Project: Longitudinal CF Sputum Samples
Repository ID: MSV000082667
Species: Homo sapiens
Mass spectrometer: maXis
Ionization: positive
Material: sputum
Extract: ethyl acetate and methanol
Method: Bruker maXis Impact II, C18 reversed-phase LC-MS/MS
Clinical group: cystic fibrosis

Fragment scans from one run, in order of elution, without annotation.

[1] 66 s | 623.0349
M/Z|Abundance
289.943|22
331.956|36
393.967|36
413.979|27
475.990|23
477.988|43
540.007|100
558.019|29
623.033|92

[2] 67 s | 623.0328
M/Z|Abundance
415.968|20
455.991|21
475.988|24
477.983|29
540.007|100
558.021|66
623.036|85

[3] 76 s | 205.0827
M/Z|Abundance
109.061|6
115.051|6
118.063|12
132.078|8
144.078|16
146.058|100
159.093|16
170.057|8
188.069|59
189.073|5

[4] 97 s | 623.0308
M/Z|Abundance
250.903|19
309.957|21
393.972|23
413.979|23
477.993|28
540.008|100
558.012|29
623.034|79

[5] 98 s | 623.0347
M/Z|Abundance
351.958|22
393.969|25
455.986|20
475.997|24
477.993|49
540.003|100
558.018|19
623.038|53

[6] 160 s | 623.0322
M/Z|Abundance
393.974|25
477.987|31
540.008|100
558.020|18
623.034|59

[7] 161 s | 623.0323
M/Z|Abundance
413.976|22
475.998|31
477.992|40
540.007|53
558.016|45
623.039|100

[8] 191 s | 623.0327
M/Z|Abundance
455.981|23
457.977|28
540.002|100
558.011|44
623.034|76

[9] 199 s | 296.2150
M/Z|Abundance
67.049|20
72.075|37
87.040|21
98.093|36
113.060|15
116.068|88
116.105|19
158.115|100
238.168|27
296.214|63

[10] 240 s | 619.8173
M/Z|Abundance
84.076|39
87.050|28
129.100|54
173.128|63
200.140|32
227.064|40
415.970|35
477.981|49
540.006|100
558.001|27

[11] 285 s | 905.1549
M/Z|Abundance
86.092|30
129.100|19
130.047|27
147.072|34
217.081|23
234.109|100
256.128|25
369.216|22
430.231|27
701.347|21

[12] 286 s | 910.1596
M/Z|Abundance
86.093|22
147.074|45
159.090|28
217.082|23
234.107|100
238.118|30
256.129|22
369.213|26
430.233|28
903.441|22

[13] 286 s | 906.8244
M/Z|Abundance
86.091|19
130.048|22
147.074|42
201.087|17
217.082|17
234.108|100
256.129|28
430.232|23
701.347|21
903.443|17

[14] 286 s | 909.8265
M/Z|Abundance
86.092|30
130.048|21
147.075|42
159.090|33
234.109|100
238.117|24
256.128|30
268.129|22
369.213|22
430.229|29

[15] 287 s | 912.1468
M/Z|Abundance
86.093|25
147.073|29
201.087|34
217.081|25
234.108|100
238.116|27
256.129|26
284.160|25
430.233|28
715.366|31

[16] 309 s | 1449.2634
M/Z|Abundance
438.236|14
535.281|20
536.294|10
614.330|17
615.327|7
632.341|25
729.394|100
730.400|44
731.401|10
876.463|9

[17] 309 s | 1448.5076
M/Z|Abundance
438.237|13
535.291|22
614.332|14
632.333|18
633.342|9
729.392|100
730.397|40
731.399|14
876.459|12
877.467|9

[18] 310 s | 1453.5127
M/Z|Abundance
438.233|19
535.291|30
536.301|8
614.327|17
632.339|11
633.348|10
729.392|100
730.395|56
731.393|15
876.464|9

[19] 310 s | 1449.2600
M/Z|Abundance
438.234|14
535.288|25
536.290|9
614.328|16
632.342|20
633.347|8
729.392|100
730.396|37
731.393|7
876.454|10

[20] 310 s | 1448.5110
M/Z|Abundance
438.237|12
535.290|21
536.288|6
614.328|15
632.340|20
633.347|6
729.393|100
730.399|47
731.401|8
876.464|8

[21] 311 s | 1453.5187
M/Z|Abundance
420.227|10
438.234|22
535.282|22
536.294|16
614.338|14
632.340|19
633.337|9
729.394|100
730.401|38
731.395|16

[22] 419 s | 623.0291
M/Z|Abundance
205.076|39
209.077|37
323.154|46
367.172|45
540.013|100
623.029|89

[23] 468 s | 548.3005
M/Z|Abundance
86.091|8
104.103|34
124.996|4
184.071|100
185.079|12
193.083|2
208.000|3
297.123|3
339.289|3
546.357|17

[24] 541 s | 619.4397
M/Z|Abundance
123.039|8
197.080|6
237.107|5
279.118|7
283.119|7
307.148|5
540.009|7
619.440|100

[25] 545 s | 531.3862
M/Z|Abundance
97.059|8
123.035|10
137.054|6
193.083|5
211.087|5
531.386|100

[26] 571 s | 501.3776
M/Z|Abundance
97.061|5
123.039|14
195.098|4
197.079|5
235.131|5
295.149|4
445.335|6
501.376|100

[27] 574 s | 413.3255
M/Z|Abundance
109.097|12
121.061|6
165.055|5
179.102|7
209.073|7
235.094|6
413.325|100

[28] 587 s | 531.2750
M/Z|Abundance
107.082|9
119.082|100
120.089|7
123.039|14
133.061|16
135.074|8
179.077|7
197.077|13
263.130|10
529.388|9

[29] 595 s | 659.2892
M/Z|Abundance
137.055|3
181.083|4
183.062|4
195.096|3
255.118|5
353.160|3
361.263|3
583.250|3
639.312|3
659.287|100

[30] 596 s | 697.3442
M/Z|Abundance
123.040|6
393.087|12
525.184|12
581.244|36
582.247|17
637.307|24
638.313|9
659.288|100
660.296|21
661.290|5
